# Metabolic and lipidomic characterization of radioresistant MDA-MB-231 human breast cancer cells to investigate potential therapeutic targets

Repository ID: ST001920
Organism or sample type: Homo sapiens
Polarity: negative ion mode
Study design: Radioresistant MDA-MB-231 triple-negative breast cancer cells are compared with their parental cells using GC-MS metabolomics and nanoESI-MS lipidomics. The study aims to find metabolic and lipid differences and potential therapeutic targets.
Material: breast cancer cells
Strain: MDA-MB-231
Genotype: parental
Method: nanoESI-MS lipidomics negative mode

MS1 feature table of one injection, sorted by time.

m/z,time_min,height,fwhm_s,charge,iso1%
1037.0,1.57,1.1e3,1,-,-
814.1,1.57,1.1e3,2,-,-
675.2,1.57,1.1e3,2,-,-
625.2,1.57,1.0e3,3,-,-
844.2,1.57,1.0e3,2,-,-
1097.8,1.57,1.0e3,2,-,-
1091.7,1.57,1.0e3,2,1,86
1096.4,1.57,1.0e3,2,-,-
570.8,1.57,1.0e3,2,-,-
1061.1,1.57,1.0e3,2,-,-
531.0,1.57,1.0e3,2,-,-
1054.5,1.57,1.0e3,1,1,84
637.6,1.57,1.0e3,3,-,-
604.2,1.57,1.0e3,4,-,-
1010.4,1.57,9.8e2,2,-,-
804.2,1.57,9.6e2,1,-,-
658.8,1.57,9.6e2,2,-,-
781.4,1.57,9.4e2,3,-,-
697.1,1.57,9.3e2,3,-,-
671.1,1.57,9.3e2,2,-,-
673.2,1.57,9.3e2,2,-,-
554.1,1.57,9.1e2,3,-,-
804.8,1.57,9.1e2,4,-,-
1015.1,1.57,8.9e2,2,-,-
643.4,1.57,8.9e2,3,-,-
668.6,1.57,8.7e2,2,-,-
676.7,1.57,8.7e2,1,-,-
645.9,1.57,8.7e2,2,-,-
775.7,1.57,8.7e2,2,-,-
750.6,1.57,8.6e2,3,-,-
660.9,1.57,8.5e2,2,-,-
829.3,1.57,8.5e2,2,-,-
649.6,1.57,8.5e2,3,-,-
664.3,1.57,8.4e2,2,-,-
668.2,1.57,8.2e2,4,-,-
532.5,1.57,8.2e2,2,-,-
584.8,1.71,3.0e3,1,1,61
563.4,1.71,2.8e3,1,1,52
536.9,1.71,2.8e3,1,1,44
562.7,1.71,2.7e3,1,1,8
585.2,1.71,2.6e3,1,1,6
594.1,1.71,2.6e3,2,1,48
564.0,1.71,2.1e3,1,-,-
535.2,1.71,2.1e3,4,1,10
584.2,1.71,2.0e3,1,-,-
565.0,1.71,2.0e3,1,-,-
565.9,1.71,1.9e3,1,1,4
586.8,1.71,1.8e3,1,1,39
534.6,1.71,1.8e3,4,1,6
562.2,1.71,1.8e3,1,-,-
615.9,1.71,1.7e3,3,1,36
536.0,1.71,1.7e3,3,1,15
582.9,1.71,1.7e3,4,-,-
558.9,1.71,1.6e3,3,-,-
616.2,1.71,1.6e3,4,1,40
561.9,1.71,1.6e3,3,-,-
560.6,1.71,1.5e3,3,-,-
509.1,1.71,1.5e3,1,-,-
586.1,1.71,1.4e3,1,-,-
786.1,1.71,1.4e3,1,1,57
608.4,1.71,1.4e3,4,1,57
583.3,1.71,1.3e3,4,-,-
568.4,1.71,1.3e3,1,1,44
595.9,1.71,1.3e3,1,1,41
560.1,1.71,1.2e3,1,-,-
561.4,1.71,1.2e3,1,-,-
578.2,1.71,1.2e3,1,1,42
582.6,1.71,1.2e3,3,-,-
596.3,1.71,1.2e3,1,-,-
639.9,1.71,1.1e3,1,-,-
590.2,1.71,1.1e3,4,-,-
610.6,1.71,1.1e3,1,-,-
632.8,1.71,1.1e3,4,-,-
539.1,1.71,1.1e3,1,-,-
592.2,1.71,1.1e3,1,1,41
577.8,1.71,1.0e3,1,1,55
565.5,1.71,1.0e3,1,-,-
607.4,1.71,9.7e2,4,-,-
552.1,1.71,9.6e2,1,1,42
785.5,1.71,9.5e2,1,-,-
785.8,1.71,9.4e2,2,-,-
612.5,1.71,9.4e2,1,-,-
611.5,1.71,9.2e2,1,1,62
510.1,1.71,9.1e2,1,-,-
609.4,1.71,8.9e2,1,-,-
630.2,1.71,8.8e2,4,-,-
591.9,1.71,8.8e2,4,-,-
600.2,1.71,8.7e2,1,-,-
534.1,1.71,8.7e2,3,-,-
579.9,1.71,8.7e2,2,-,-
614.1,1.71,8.7e2,1,1,44
630.8,1.71,8.6e2,4,-,-
558.2,1.71,8.3e2,4,-,-
540.1,1.71,8.2e2,1,1,33
576.2,1.71,8.1e2,2,1,33
618.0,1.71,7.9e2,1,1,63
510.9,1.71,7.9e2,1,1,46
591.4,1.71,7.8e2,4,1,9
631.9,1.71,7.8e2,4,-,-
508.4,1.71,7.6e2,2,1,11
587.7,1.71,7.6e2,1,-,-
484.2,1.71,7.6e2,4,-,-
634.0,1.71,7.6e2,4,-,-
808.4,1.71,7.4e2,1,1,50
613.8,1.71,7.3e2,1,1,52
535.2,1.78,3.1e3,2,1,51
586.6,1.78,2.8e3,1,-,-
568.1,1.78,1.7e3,2,-,-
786.1,1.78,1.7e3,2,-,-
560.1,1.78,1.6e3,1,-,-
588.0,1.78,1.5e3,1,-,-
538.3,1.78,1.5e3,3,-,-
787.0,1.78,1.5e3,2,1,63
578.0,1.78,1.4e3,3,-,-
590.2,1.78,1.3e3,4,-,-
556.7,1.78,1.2e3,4,-,-
630.1,1.78,9.4e2,2,-,-
628.2,1.78,7.8e2,4,-,-
539.7,1.80,4.1e3,2,1,44
784.2,1.80,4.1e3,2,1,45
578.7,1.80,4.1e3,2,1,50
568.7,1.80,4.0e3,2,1,46
561.2,1.80,3.9e3,2,-,-
569.1,1.80,3.9e3,2,-,-
589.7,1.80,3.7e3,3,-,-
592.6,1.80,3.5e3,2,1,53
596.7,1.80,3.5e3,2,-,-
582.6,1.80,3.4e3,2,-,-
512.3,1.80,3.3e3,3,-,-
810.3,1.80,3.3e3,2,1,61
1042.7,1.80,3.2e3,2,1,77
541.0,1.80,3.2e3,2,1,35
759.3,1.80,3.2e3,2,-,-
558.9,1.80,3.2e3,3,-,-
511.8,1.80,3.1e3,3,-,-
632.6,1.80,3.0e3,4,-,-
832.3,1.80,3.0e3,2,-,-
580.8,1.80,3.0e3,2,-,-
581.6,1.80,3.0e3,3,-,-
511.0,1.80,3.0e3,3,-,-
591.7,1.80,2.9e3,2,-,-
831.8,1.80,2.8e3,2,1,73
833.4,1.80,2.6e3,2,-,-
600.7,1.80,2.6e3,2,1,59
558.6,1.80,2.6e3,2,-,-
551.0,1.80,2.6e3,2,-,-
618.5,1.80,2.6e3,2,1,61
632.3,1.80,2.5e3,3,-,-
1043.5,1.80,2.5e3,2,1,88
1044.1,1.80,2.5e3,3,1,64
834.2,1.80,2.5e3,2,1,83
1043.1,1.80,2.5e3,3,1,89
1041.4,1.80,2.4e3,2,-,-
1041.1,1.80,2.4e3,3,1,91
807.0,1.80,2.4e3,2,-,-
833.8,1.80,2.4e3,2,-,-
1040.5,1.80,2.4e3,2,1,93
1067.6,1.80,2.3e3,3,-,-
806.6,1.80,2.3e3,2,-,-
642.4,1.80,2.3e3,2,1,55
835.6,1.80,2.3e3,3,-,-
511.5,1.80,2.3e3,2,-,-
758.0,1.80,2.2e3,3,1,58
806.2,1.80,2.2e3,3,-,-
885.7,1.80,2.2e3,3,1,78
1039.1,1.80,2.2e3,2,1,97
533.8,1.80,2.1e3,3,-,-
1066.8,1.80,2.1e3,1,-,-
598.4,1.80,2.1e3,3,-,-
1063.6,1.80,2.0e3,4,1,67
1039.6,1.80,2.0e3,4,1,48
641.6,1.80,2.0e3,2,-,-
1065.9,1.80,2.0e3,2,1,95
783.9,1.80,2.0e3,2,1,76
818.6,1.80,2.0e3,4,1,63
623.6,1.80,2.0e3,2,-,-
634.3,1.80,1.9e3,2,-,-
534.3,1.80,1.9e3,4,-,-
633.0,1.80,1.9e3,4,-,-
615.2,1.80,1.9e3,2,-,-
557.1,1.80,1.9e3,2,-,-
1038.3,1.80,1.9e3,2,-,-
599.5,1.80,1.8e3,3,-,-
605.6,1.80,1.8e3,3,-,-
649.4,1.80,1.8e3,3,-,-
577.7,1.80,1.8e3,2,-,-
508.8,1.80,1.8e3,4,-,-
630.4,1.80,1.8e3,2,-,-
618.1,1.80,1.7e3,3,-,-
619.7,1.80,1.7e3,2,-,-
805.8,1.80,1.7e3,2,-,-
624.3,1.80,1.7e3,3,-,-
630.6,1.80,1.7e3,4,-,-
810.8,1.80,1.7e3,2,1,66
534.7,1.80,1.7e3,2,-,-
635.0,1.80,1.7e3,2,-,-
783.5,1.80,1.6e3,3,-,-
601.4,1.80,1.5e3,2,-,-
620.7,1.80,1.5e3,2,-,-
863.9,1.80,1.5e3,3,-,-
